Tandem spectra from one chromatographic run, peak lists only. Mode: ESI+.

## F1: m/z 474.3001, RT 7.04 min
109.1054 [4], 117.0968 [3], 121.1038 [3], 131.0752 [7]
147.1208 [3], 165.0941 [5], 166.0970 [3], 174.0952 [3]
201.0989 [7], 230.1181 [3], 249.1055 [3], 259.1383 [3]
347.1756 [3], 389.2489 [3], 438.2890 [35], 438.7906 [23]
439.2907 [7], 474.3011 [100]

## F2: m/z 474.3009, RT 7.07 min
131.0737 [4], 133.1056 [2], 149.1000 [2], 151.0797 [2]
165.0953 [6], 174.0967 [2], 181.0849 [4], 194.1081 [3]
201.0998 [5], 230.1197 [4], 389.2585 [2], 433.2653 [2]
438.2900 [42], 438.7938 [24], 439.2949 [8], 451.2733 [2]
474.3009 [100]

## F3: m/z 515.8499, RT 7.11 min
99.0831 [16], 103.0421 [38], 117.0941 [27], 157.1244 [15]
175.1389 [25], 307.1424 [21], 317.1611 [25], 375.2038 [26]
415.2200 [16], 433.2380 [24], 482.3180 [100], 482.8243 [35]
483.3238 [24], 489.3148 [49], 489.8270 [31], 491.2878 [24]
513.3531 [43], 514.2781 [27]

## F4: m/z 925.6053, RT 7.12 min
922.0089 [100], 923.0132 [26], 925.6066 [72]

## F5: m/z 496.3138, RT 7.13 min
98.9876 [2], 117.0926 [2], 155.0137 [2], 159.1204 [2]
184.0765 [3], 353.2039 [2], 389.2188 [1], 431.2527 [2]
433.2675 [2], 447.2518 [2], 451.2752 [2], 460.3012 [4]
460.8058 [3], 467.3136 [3], 467.8122 [4], 493.3255 [2]
494.3517 [2], 496.3138 [100]

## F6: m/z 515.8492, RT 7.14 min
117.0951 [26], 233.1783 [21], 274.1460 [20], 375.2009 [68]
433.2461 [26], 447.2850 [25], 482.3159 [100], 489.3304 [35]
489.8255 [25], 491.2882 [32], 494.3566 [28], 499.3108 [23]
513.3218 [66], 514.3253 [26]

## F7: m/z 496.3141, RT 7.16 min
109.1020 [1], 124.0426 [2], 145.1066 [1], 155.0136 [1]
175.1399 [1], 184.0759 [4], 230.1184 [1], 333.1926 [1]
345.2431 [2], 389.2187 [3], 449.2629 [2], 460.3029 [2]
460.8051 [2], 467.3088 [4], 467.8091 [2], 493.2922 [2]
494.3421 [2], 496.3135 [100]

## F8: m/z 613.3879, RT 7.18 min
103.0796 [2], 131.0745 [12], 133.0925 [1], 189.1165 [1]
201.1005 [1], 230.1211 [1], 259.1421 [3], 327.1807 [1]
403.2378 [1], 577.3785 [23], 577.8813 [16], 578.3790 [5]
578.8880 [1], 610.3851 [2], 611.4095 [2], 613.3868 [100]

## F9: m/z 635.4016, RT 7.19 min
103.0794 [3], 131.0743 [18], 335.1929 [3], 339.2232 [19]
353.2030 [8], 354.2054 [2], 355.2180 [6], 357.2325 [37]
358.2373 [4], 371.2160 [2], 375.2433 [18], 376.2494 [2]
599.3887 [28], 599.8914 [15], 600.3932 [8], 600.8939 [2]
633.4105 [2], 635.4004 [100]

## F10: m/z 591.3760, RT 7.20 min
103.0782 [2], 117.0941 [2], 131.0743 [15], 189.1143 [1]
201.0988 [1], 230.1227 [2], 259.1411 [1], 301.1574 [1]
327.1835 [1], 555.3641 [25], 555.8652 [18], 556.3659 [5]
556.8616 [2], 589.3398 [1], 589.3721 [2], 589.4036 [2]
591.3734 [100]

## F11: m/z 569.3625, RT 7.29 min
103.0443 [1], 117.0957 [3], 131.0727 [2], 165.0929 [1]
175.1364 [2], 233.1799 [1], 313.1984 [1], 361.1857 [1]
389.2535 [1], 419.2303 [1], 477.2686 [1], 533.3504 [5]
533.8561 [2], 534.3516 [1], 535.3100 [1], 540.3601 [2]
540.8549 [1], 569.3607 [100]

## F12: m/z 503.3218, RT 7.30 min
117.0950 [2], 131.0724 [6], 194.1102 [3], 201.0990 [2]
433.2595 [2], 447.2983 [2], 451.2774 [5], 467.3115 [51]
467.8138 [31], 468.3146 [7], 500.3770 [5], 501.3758 [9]
503.3221 [100]

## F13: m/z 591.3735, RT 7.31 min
87.0476 [1], 103.0428 [1], 117.0948 [3], 131.0747 [2]
147.1210 [1], 151.0806 [1], 175.1371 [2], 347.1733 [1]
405.2180 [1], 463.2551 [1], 555.3585 [4], 555.8628 [2]
556.3590 [1], 562.3687 [2], 562.8740 [1], 579.3290 [1]
589.3851 [1], 591.3748 [100]

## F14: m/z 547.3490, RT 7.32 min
87.0481 [1], 103.0444 [1], 117.0938 [1], 131.0768 [1]
175.1382 [2], 184.0760 [1], 317.1618 [1], 375.2057 [2]
487.2807 [2], 491.2823 [2], 511.3396 [4], 511.8419 [2]
518.3465 [3], 518.8521 [1], 519.3426 [1], 523.3360 [1]
545.3604 [1], 547.3478 [100]

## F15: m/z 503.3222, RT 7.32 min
103.0805 [2], 131.0739 [5], 201.0973 [3], 230.1175 [2]
451.2771 [2], 467.3123 [46], 467.8117 [21], 468.3131 [8]
500.3752 [4], 501.3542 [5], 503.3222 [100]

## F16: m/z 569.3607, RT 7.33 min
103.0444 [1], 117.0952 [3], 131.0745 [2], 165.0960 [1]
175.1381 [1], 233.1770 [1], 303.1457 [1], 313.2031 [1]
361.1855 [2], 419.2260 [1], 477.2680 [1], 533.3517 [3]
533.8547 [2], 535.3120 [1], 540.3554 [2], 540.8580 [2]
567.3489 [1], 569.3616 [100]

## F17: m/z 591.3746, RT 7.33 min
103.0431 [2], 103.0804 [1], 117.0947 [3], 131.0738 [3]
175.1348 [2], 313.1990 [1], 347.1703 [1], 371.2420 [2]
405.2155 [1], 463.2448 [2], 521.3027 [1], 555.3656 [7]
555.8679 [4], 556.3579 [2], 562.3685 [2], 562.8779 [2]
589.3992 [1], 591.3742 [100]

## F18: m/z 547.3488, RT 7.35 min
103.0437 [1], 104.1098 [2], 117.0948 [2], 175.1357 [2]
184.0770 [3], 317.1567 [1], 375.2033 [2], 389.2538 [1]
433.2384 [1], 487.2801 [2], 488.2832 [1], 491.2884 [1]
505.3282 [1], 511.3393 [2], 511.8354 [2], 518.3438 [2]
518.8433 [2], 547.3478 [100]

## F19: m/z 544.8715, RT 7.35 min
103.0423 [38], 117.0954 [74], 118.0989 [23], 131.0713 [41]
175.1384 [37], 317.1599 [27], 375.2014 [91], 389.2566 [45]
433.2395 [44], 487.2792 [92], 487.3248 [30], 491.2817 [50]
492.2820 [31], 505.3158 [34], 511.3391 [100], 511.8308 [46]
518.3512 [69], 543.3121 [53]

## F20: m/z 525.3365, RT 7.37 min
86.1008 [3], 104.1112 [11], 117.0947 [2], 125.0026 [2]
184.0774 [43], 185.0799 [2], 341.3056 [3], 389.2188 [2]
447.2596 [3], 489.3263 [3], 489.8230 [2], 496.3348 [6]
496.8374 [2], 505.2980 [2], 506.3588 [2], 525.3353 [100]

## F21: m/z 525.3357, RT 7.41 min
86.1012 [2], 104.1113 [6], 117.0934 [2], 184.0771 [34]
258.1133 [2], 331.1819 [2], 341.3079 [2], 389.2198 [3]
447.2505 [2], 489.8232 [2], 496.3313 [4], 496.8318 [3]
525.3353 [100]

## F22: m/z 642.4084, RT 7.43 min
103.0803 [2], 117.0954 [5], 131.0733 [12], 165.0940 [6]
321.2395 [5], 339.2224 [10], 343.2268 [7], 345.2365 [3]
346.2724 [6], 357.2321 [17], 358.2355 [4], 375.2442 [8]
469.3704 [10], 606.3990 [18], 606.9039 [10], 607.4012 [8]
639.4836 [4], 642.4081 [100]

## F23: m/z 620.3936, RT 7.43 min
103.0801 [3], 117.0956 [3], 131.0737 [13], 175.1387 [2]
195.0062 [2], 230.1231 [3], 321.2432 [12], 322.2504 [1]
323.2565 [2], 341.2569 [1], 357.2447 [2], 359.2680 [1]
584.3839 [16], 584.8872 [13], 585.3885 [6], 585.8923 [1]
617.3972 [2], 620.3950 [100]

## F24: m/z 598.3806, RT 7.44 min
97.1056 [2], 103.0778 [3], 117.0944 [2], 131.0740 [14]
149.1360 [1], 153.1317 [1], 247.2435 [2], 253.2553 [2]
259.1389 [1], 265.2553 [3], 283.2645 [4], 299.2612 [9]
300.2640 [2], 562.3719 [19], 562.8721 [12], 563.3748 [4]
595.3513 [1], 598.3818 [100]

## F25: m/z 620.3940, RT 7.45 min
103.0801 [3], 117.0950 [2], 131.0743 [10], 133.0880 [1]
175.1384 [1], 189.1133 [1], 277.2191 [1], 321.2426 [5]
322.2464 [1], 323.2587 [1], 357.2504 [1], 584.3867 [14]
584.8856 [14], 585.3872 [5], 585.8877 [3], 591.3944 [1]
617.4040 [1], 620.3944 [100]

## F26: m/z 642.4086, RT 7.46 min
117.0952 [5], 131.0743 [8], 165.0947 [4], 175.1346 [2]
321.2409 [2], 339.2225 [5], 343.2228 [4], 345.2393 [2]
346.2747 [3], 357.2319 [7], 375.2428 [3], 469.3665 [4]
606.3951 [8], 606.8987 [7], 607.4024 [2], 613.3985 [2]
639.4835 [2], 642.4080 [100]

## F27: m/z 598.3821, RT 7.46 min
117.0943 [3], 131.0737 [7], 132.0763 [1], 135.1219 [1]
175.1365 [2], 230.1231 [1], 247.2437 [1], 265.2549 [1]
281.2484 [1], 283.2639 [2], 299.2635 [5], 385.2224 [1]
562.3138 [1], 562.3715 [16], 562.8732 [9], 563.3741 [4]
563.8799 [2], 598.3826 [100]

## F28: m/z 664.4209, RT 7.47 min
117.0946 [3], 131.0734 [5], 157.1255 [1], 175.1355 [3]
233.1773 [2], 313.2013 [1], 319.1429 [1], 343.2244 [1]
346.2767 [2], 383.2090 [3], 551.2977 [1], 628.4189 [5]
628.9092 [4], 629.4161 [2], 635.4120 [2], 661.4629 [2]
662.4207 [2], 664.4207 [100]

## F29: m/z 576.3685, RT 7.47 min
103.0449 [1], 103.0789 [1], 117.0949 [3], 131.0740 [9]
175.1373 [1], 230.1214 [1], 259.1446 [2], 357.2474 [1]
375.2071 [1], 385.2242 [1], 518.9978 [1], 540.3580 [17]
540.8588 [8], 541.3602 [4], 541.8595 [2], 573.3392 [3]
573.4220 [1], 576.3689 [100]

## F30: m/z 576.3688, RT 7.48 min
99.0862 [1], 103.0413 [1], 103.0789 [1], 115.0800 [1]
117.0945 [2], 131.0738 [6], 157.1253 [1], 175.1357 [1]
201.1005 [1], 230.1228 [1], 385.2250 [1], 540.3584 [17]
540.8603 [11], 541.3564 [3], 547.3661 [1], 547.8717 [1]
573.3412 [2], 576.3699 [100]

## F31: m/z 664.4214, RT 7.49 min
117.0950 [4], 131.0729 [3], 175.1372 [3], 233.1769 [2]
313.2072 [1], 319.1380 [2], 383.2090 [1], 435.2206 [2]
551.3054 [1], 628.4148 [6], 628.9108 [3], 629.4138 [2]
635.4195 [3], 635.9156 [2], 661.4614 [2], 662.3902 [2]
662.4675 [1], 664.4221 [100]

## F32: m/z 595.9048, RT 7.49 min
103.0422 [28], 103.0797 [17], 108.0889 [14], 117.0953 [37]
131.0736 [43], 175.1365 [25], 233.1782 [27], 361.1844 [20]
419.2307 [14], 429.2819 [15], 535.3168 [25], 562.3704 [100]
562.8752 [52], 563.3752 [18], 569.3798 [39], 569.8799 [31]
592.3817 [14], 594.3505 [22]

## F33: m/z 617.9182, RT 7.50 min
99.0837 [26], 103.0441 [28], 117.0955 [100], 131.0743 [39]
157.1271 [21], 175.1358 [46], 233.1774 [25], 321.2403 [34]
405.2098 [27], 584.3874 [88], 584.8861 [39], 585.3779 [26]
591.3956 [39], 591.8934 [33], 614.4127 [65], 614.9077 [26]
615.4036 [22], 616.3546 [38]

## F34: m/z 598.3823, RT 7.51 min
87.0495 [1], 103.0433 [1], 117.0948 [2], 131.0746 [2]
175.1371 [1], 186.1281 [1], 233.1766 [1], 361.1831 [1]
419.2283 [1], 477.2699 [1], 535.3091 [1], 562.3715 [4]
562.8732 [3], 563.3680 [1], 569.3793 [3], 569.8829 [1]
593.3517 [1], 598.3829 [100]

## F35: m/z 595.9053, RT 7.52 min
103.0446 [30], 117.0947 [100], 131.0728 [41], 175.1363 [79]
313.2033 [29], 361.1850 [36], 389.2526 [23], 419.2282 [42]
477.2706 [27], 535.3111 [28], 562.3694 [72], 562.8757 [48]
563.3738 [24], 569.3738 [41], 569.8820 [43], 592.8987 [31]
593.3467 [34], 594.3588 [24]

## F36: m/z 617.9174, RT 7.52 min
87.0471 [19], 99.0857 [20], 103.0430 [28], 117.0957 [67]
131.0736 [35], 175.1377 [42], 186.1308 [21], 347.1708 [18]
405.2122 [26], 463.2482 [29], 521.2996 [18], 579.3427 [31]
584.3846 [65], 584.8828 [40], 591.3925 [48], 614.4089 [100]
614.9073 [39], 616.3422 [23]

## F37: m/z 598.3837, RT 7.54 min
103.0431 [2], 117.0943 [3], 157.1082 [1], 175.1358 [1]
303.1437 [1], 361.1879 [2], 389.2575 [1], 419.2274 [2]
477.2696 [1], 535.3138 [1], 562.3676 [2], 562.8734 [1]
563.3819 [1], 569.3819 [3], 569.8853 [1], 570.3821 [1]
593.3476 [1], 598.3828 [100]

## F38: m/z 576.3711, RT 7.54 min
99.0840 [1], 103.0440 [2], 117.0951 [2], 131.0742 [1]
157.1256 [1], 175.1354 [2], 317.1593 [1], 331.2103 [1]
375.2029 [3], 389.2531 [1], 433.2441 [2], 491.2812 [1]
540.3644 [2], 547.3650 [3], 547.8702 [1], 549.3256 [1]
573.3433 [1], 576.3693 [100]

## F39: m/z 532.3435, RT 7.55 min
117.0951 [3], 131.0751 [8], 496.3323 [54], 496.8361 [25]
497.3346 [10], 497.8334 [3], 532.3438 [100]

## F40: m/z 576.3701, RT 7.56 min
87.0487 [1], 103.0430 [2], 115.0794 [1], 117.0954 [2]
131.0734 [1], 175.1345 [2], 313.2013 [1], 317.1621 [1]
331.2157 [1], 375.1997 [2], 433.2463 [2], 491.2890 [1]
540.3624 [2], 547.3686 [2], 547.8690 [2], 548.3708 [1]
549.3322 [1], 576.3699 [100]

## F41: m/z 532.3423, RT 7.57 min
131.0737 [7], 259.1448 [2], 313.2016 [2], 496.3322 [45]
496.8329 [29], 497.3368 [8], 532.3432 [100]

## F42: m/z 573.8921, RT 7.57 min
103.0439 [35], 117.0951 [67], 157.1089 [35], 157.1288 [26]
175.1364 [61], 186.1255 [25], 375.2028 [60], 389.2569 [31]
433.2435 [43], 491.2885 [31], 540.3589 [75], 540.8612 [30]
547.3673 [100], 547.8679 [47], 549.3245 [42], 570.3830 [34]
570.8774 [33], 572.3348 [37]

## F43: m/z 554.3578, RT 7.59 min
117.0622 [1], 117.0949 [3], 131.0734 [2], 175.1342 [2]
184.0781 [1], 233.1781 [1], 252.1313 [1], 313.1989 [1]
313.2774 [1], 331.1714 [1], 389.2166 [2], 505.3012 [2]
516.3498 [1], 518.3436 [2], 518.8589 [1], 525.3546 [5]
525.8488 [2], 554.3561 [100]

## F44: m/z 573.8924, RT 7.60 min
87.0490 [48], 103.0438 [51], 117.0936 [92], 131.0727 [32]
133.0886 [45], 175.1381 [45], 217.1955 [39], 233.1741 [48]
375.2031 [71], 433.2358 [47], 491.2775 [67], 540.3586 [65]
540.8512 [42], 547.3647 [100], 547.8635 [34], 549.3282 [66]
570.3903 [45], 572.3359 [64]

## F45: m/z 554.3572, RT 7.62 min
87.0498 [1], 117.0947 [3], 131.0734 [1], 175.0982 [1]
175.1374 [2], 313.1987 [1], 331.1768 [1], 389.2146 [2]
429.2836 [1], 447.2591 [1], 505.3021 [1], 518.3439 [1]
518.8472 [1], 525.3522 [4], 525.8506 [2], 526.3607 [1]
526.8484 [1], 554.3575 [100]

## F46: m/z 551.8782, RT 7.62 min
99.0851 [28], 115.0800 [17], 117.0638 [27], 117.0931 [37]
175.1002 [20], 175.1335 [25], 313.2032 [24], 331.1764 [37]
389.2157 [39], 389.2570 [27], 447.2563 [43], 503.2883 [18]
505.3032 [35], 525.3516 [100], 525.8568 [85], 526.3484 [26]
549.3719 [19], 550.3215 [36]

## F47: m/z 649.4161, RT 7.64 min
103.0804 [2], 117.0943 [2], 131.0744 [14], 132.0778 [2]
175.1366 [2], 189.1156 [2], 193.1202 [2], 201.0989 [1]
247.1580 [1], 335.2539 [1], 501.2943 [1], 613.4063 [19]
613.9086 [13], 614.4116 [4], 614.9089 [1], 645.8913 [1]
647.4046 [2], 649.4164 [100]

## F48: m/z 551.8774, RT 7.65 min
99.0832 [20], 117.0574 [33], 117.0953 [64], 131.0745 [36]
175.1352 [34], 233.1765 [16], 313.1658 [15], 313.2018 [16]
331.1746 [31], 389.2201 [44], 447.2584 [37], 505.2974 [28]
518.3477 [34], 525.3560 [100], 525.8525 [61], 526.3549 [18]
548.3839 [15], 550.3289 [34]

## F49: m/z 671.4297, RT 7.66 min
99.0852 [1], 103.0439 [1], 103.0778 [1], 117.0958 [3]
131.0741 [8], 175.1351 [4], 233.1760 [1], 279.2347 [3]
327.1805 [2], 371.2441 [1], 635.4148 [7], 635.9175 [9]
636.4184 [3], 642.4338 [1], 642.9254 [1], 643.4302 [1]
668.4064 [1], 671.4300 [100]

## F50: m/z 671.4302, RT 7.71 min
117.0944 [4], 131.0739 [2], 157.1061 [2], 158.0791 [1]
175.1359 [2], 313.2025 [2], 333.1570 [2], 348.2916 [3]
371.2423 [1], 389.2505 [1], 391.1993 [1], 507.2830 [1]
565.3189 [2], 623.3594 [2], 635.9051 [2], 642.4240 [3]
642.9382 [2], 671.4297 [100]

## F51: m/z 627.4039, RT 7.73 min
99.0854 [1], 117.0944 [3], 131.0737 [1], 175.1379 [3]
233.1755 [1], 303.1435 [1], 313.1979 [1], 335.1924 [1]
361.1868 [1], 389.2524 [1], 419.2297 [2], 477.2668 [2]
591.3868 [2], 591.8996 [1], 593.3592 [1], 598.3974 [3]
598.9041 [2], 627.4044 [100]

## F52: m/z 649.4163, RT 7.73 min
103.0419 [1], 117.0952 [4], 131.0752 [1], 157.1110 [1]
175.1364 [4], 233.1791 [2], 313.1985 [2], 335.2584 [5]
347.1711 [1], 389.2542 [1], 405.2121 [1], 463.2520 [2]
579.3404 [2], 613.4041 [2], 620.4173 [2], 620.9088 [2]
637.3782 [1], 649.4167 [100]

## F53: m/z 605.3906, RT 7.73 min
87.0488 [1], 99.0853 [1], 103.0432 [1], 117.0956 [4]
131.0743 [1], 157.1102 [1], 157.1262 [1], 165.0959 [2]
175.1371 [3], 233.1768 [1], 375.2005 [1], 433.2438 [1]
569.3826 [2], 569.8851 [2], 576.3863 [2], 576.8864 [1]
603.4019 [1], 605.3905 [100]

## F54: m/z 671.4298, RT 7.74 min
99.0851 [2], 117.0950 [4], 131.0734 [2], 175.1361 [4]
215.1488 [1], 233.1809 [2], 333.1517 [1], 348.2856 [2]
391.1980 [2], 447.2932 [2], 449.2359 [1], 565.3293 [2]
623.3625 [2], 635.3890 [2], 635.4236 [2], 642.4276 [2]
643.4310 [1], 671.4309 [100]

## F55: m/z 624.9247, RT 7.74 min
103.0426 [26], 117.0959 [100], 131.0736 [20], 157.1073 [21]
175.1360 [66], 205.1117 [24], 233.1775 [43], 313.2036 [27]
361.1878 [30], 419.2313 [26], 477.2631 [28], 535.3116 [28]
593.3488 [34], 598.4047 [51], 598.9052 [33], 621.4117 [53]
621.9225 [24], 622.0294 [64]

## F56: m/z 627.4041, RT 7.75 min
103.0429 [1], 117.0949 [3], 131.0726 [1], 175.1354 [2]
233.1765 [1], 255.1626 [1], 303.1451 [1], 313.2014 [2]
361.1855 [2], 389.2563 [1], 419.2263 [2], 477.2725 [2]
535.3115 [1], 591.3934 [1], 593.3466 [1], 598.3976 [2]
598.9073 [1], 627.4034 [100]

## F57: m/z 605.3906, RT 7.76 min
103.0426 [1], 117.0952 [4], 131.0741 [1], 157.1257 [1]
165.0948 [2], 175.1360 [2], 255.1609 [1], 313.2000 [1]
317.1573 [1], 375.2029 [1], 433.2426 [1], 491.2843 [1]
549.3221 [1], 569.3743 [1], 576.3866 [2], 576.8904 [2]
602.3839 [1], 605.3906 [100]

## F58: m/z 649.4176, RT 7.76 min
99.0854 [1], 103.0417 [1], 117.0944 [5], 131.0731 [2]
157.1078 [1], 175.1362 [3], 335.2571 [13], 336.2595 [3]
347.1729 [2], 463.2556 [2], 471.3767 [2], 521.3030 [2]
579.3392 [2], 613.4051 [2], 620.4204 [1], 620.9155 [2]
647.4067 [1], 649.4164 [100]

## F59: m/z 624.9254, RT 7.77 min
99.0831 [32], 103.0417 [30], 117.0950 [100], 131.0741 [28]
175.1380 [66], 205.1091 [28], 233.1795 [39], 361.1910 [60]
389.2542 [39], 419.2292 [80], 477.2656 [31], 535.3044 [28]
593.3537 [33], 598.4088 [81], 598.9001 [51], 621.4138 [89]
621.9184 [42], 622.0286 [97]

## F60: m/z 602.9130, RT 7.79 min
99.0844 [37], 103.0421 [54], 108.0901 [42], 117.0945 [100]
175.1365 [63], 255.1594 [26], 313.2029 [50], 317.1597 [36]
375.2021 [53], 389.2495 [28], 433.2427 [40], 491.2821 [56]
549.3242 [34], 576.3889 [95], 576.8945 [50], 599.4025 [73]
599.9055 [92], 601.3519 [27]

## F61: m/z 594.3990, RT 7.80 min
103.0434 [82], 117.0936 [48], 131.0739 [46], 161.0838 [20]
175.1359 [30], 375.1956 [25], 376.2103 [19], 433.2398 [28]
491.2867 [28], 549.3201 [40], 554.8587 [35], 555.3685 [26]
561.3622 [53], 561.8643 [36], 590.8654 [53], 591.3685 [100]
591.8641 [38], 592.3856 [28]

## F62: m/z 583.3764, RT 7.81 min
117.0588 [1], 117.0956 [2], 131.0774 [1], 175.1360 [3]
233.1812 [1], 255.1600 [1], 313.1941 [1], 331.1753 [1]
389.2153 [2], 389.2520 [1], 447.2667 [1], 505.3011 [1]
547.3626 [2], 554.3755 [5], 554.8721 [2], 555.3654 [1]
563.3430 [1], 583.3768 [100]

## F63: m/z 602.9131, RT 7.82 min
99.0826 [23], 103.0429 [35], 117.0952 [63], 157.1253 [26]
175.1356 [52], 313.1996 [25], 317.1601 [44], 375.2016 [57]
389.2533 [22], 433.2433 [53], 491.2928 [43], 569.3766 [24]
576.3829 [59], 576.8944 [36], 599.4018 [100], 599.9091 [73]
600.3973 [29], 601.3806 [38]

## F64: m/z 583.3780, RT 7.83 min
117.0583 [1], 117.0952 [2], 131.0729 [1], 175.1359 [2]
233.1754 [1], 313.1998 [1], 331.1783 [1], 339.2903 [1]
389.2185 [2], 389.2551 [1], 447.2596 [2], 505.3040 [1]
528.0180 [1], 554.3774 [5], 554.8745 [4], 555.3771 [2]
563.3407 [1], 583.3774 [100]

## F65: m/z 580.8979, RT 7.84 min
99.0840 [22], 117.0583 [31], 117.0933 [58], 131.0748 [20]
157.1050 [18], 175.1379 [26], 331.1824 [17], 331.2130 [22]
389.2191 [27], 447.2576 [44], 505.2952 [32], 547.3610 [24]
554.3776 [100], 554.8752 [72], 555.3810 [29], 563.3417 [34]
577.4001 [28], 577.8926 [24]

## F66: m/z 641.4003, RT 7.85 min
86.1024 [4], 99.0848 [3], 103.0788 [3], 115.0815 [3]
117.0964 [6], 131.0740 [25], 175.1386 [6], 233.1770 [3]
255.1607 [3], 331.2282 [8], 463.2550 [4], 605.3892 [20]
605.8908 [17], 606.3895 [5], 638.3904 [7], 638.8962 [7]
639.4137 [3], 641.3996 [100]

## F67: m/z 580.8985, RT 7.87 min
99.0848 [18], 117.0579 [41], 117.0948 [27], 131.0741 [19]
145.0890 [23], 175.1376 [18], 233.1758 [24], 313.1996 [18]
389.2167 [37], 389.2520 [25], 447.2575 [27], 505.3133 [33]
554.3785 [100], 554.8801 [51], 555.3817 [19], 563.3482 [25]
577.3896 [31], 577.8899 [19]

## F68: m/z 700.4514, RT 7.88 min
99.0841 [2], 108.0921 [1], 117.0945 [5], 131.0743 [2]
157.1067 [1], 175.1365 [5], 186.1262 [2], 233.1777 [1]
313.2006 [1], 333.1555 [1], 389.2537 [2], 449.2350 [2]
565.3146 [2], 664.4397 [1], 671.4544 [1], 671.9525 [1]
681.4114 [1], 700.4506 [100]

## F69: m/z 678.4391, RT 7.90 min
87.0484 [1], 103.0436 [1], 115.0811 [1], 117.0950 [5]
131.0736 [3], 175.1355 [5], 233.1789 [2], 347.1726 [1]
389.2518 [1], 405.2101 [2], 463.2599 [1], 579.3339 [1]
637.3894 [1], 642.4344 [2], 643.4181 [1], 649.4413 [2]
675.4403 [1], 678.4373 [100]

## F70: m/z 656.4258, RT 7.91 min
99.0842 [1], 103.0431 [1], 117.0945 [4], 118.0995 [1]
131.0751 [1], 175.1362 [3], 233.1785 [2], 313.2026 [1]
331.2110 [1], 419.2221 [1], 535.3116 [2], 593.3584 [1]
620.4205 [1], 620.9038 [1], 627.4196 [1], 627.9257 [1]
651.3967 [2], 656.4233 [100]

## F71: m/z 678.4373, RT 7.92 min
99.0844 [1], 103.0434 [2], 115.0785 [1], 117.0943 [4]
131.0737 [1], 157.1268 [1], 175.1373 [3], 186.1287 [1]
347.1700 [1], 389.2565 [1], 405.2122 [2], 463.2527 [1]
521.2917 [1], 579.3401 [1], 637.3814 [1], 649.4380 [2]
649.9402 [1], 678.4374 [100]

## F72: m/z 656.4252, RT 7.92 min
103.0427 [1], 117.0953 [4], 131.0754 [2], 157.1080 [1]
175.1367 [3], 186.1292 [2], 233.1765 [1], 255.1601 [1]
313.2018 [1], 361.1873 [2], 389.2563 [1], 419.2276 [1]
477.2762 [2], 535.3065 [1], 593.3543 [2], 627.4229 [1]
651.3945 [2], 656.4240 [100]

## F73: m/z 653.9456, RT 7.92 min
87.0479 [28], 103.0437 [51], 115.0814 [28], 117.0950 [100]
131.0731 [42], 157.1076 [32], 175.1366 [87], 233.1774 [42]
255.1602 [31], 361.1911 [36], 419.2315 [36], 447.2970 [33]
477.2701 [54], 535.3130 [41], 627.4266 [62], 627.9190 [51]
650.4361 [65], 651.3940 [41]

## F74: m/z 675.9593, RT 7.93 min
103.0435 [31], 117.0941 [98], 157.1054 [25], 175.1360 [59]
186.1282 [36], 233.1789 [33], 313.2017 [28], 347.1710 [35]
389.2562 [32], 405.2128 [38], 463.2500 [27], 521.2958 [34]
579.3284 [28], 637.3723 [25], 649.4285 [30], 649.9361 [23]
672.4439 [100], 672.9531 [45]

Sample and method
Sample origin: Mus musculus
Acquired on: impact
Extract: 50% methanol
Health: Chagas disease (infected)
Latitude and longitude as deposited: 32.84 N, 117.26 W
Treatment: Trypanosoma cruzi infection (CL+Luc)
Material: feces
Time: day 17 post-infection
Method: LC-MS C18 positive ESI, maXis Impact
Infection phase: post
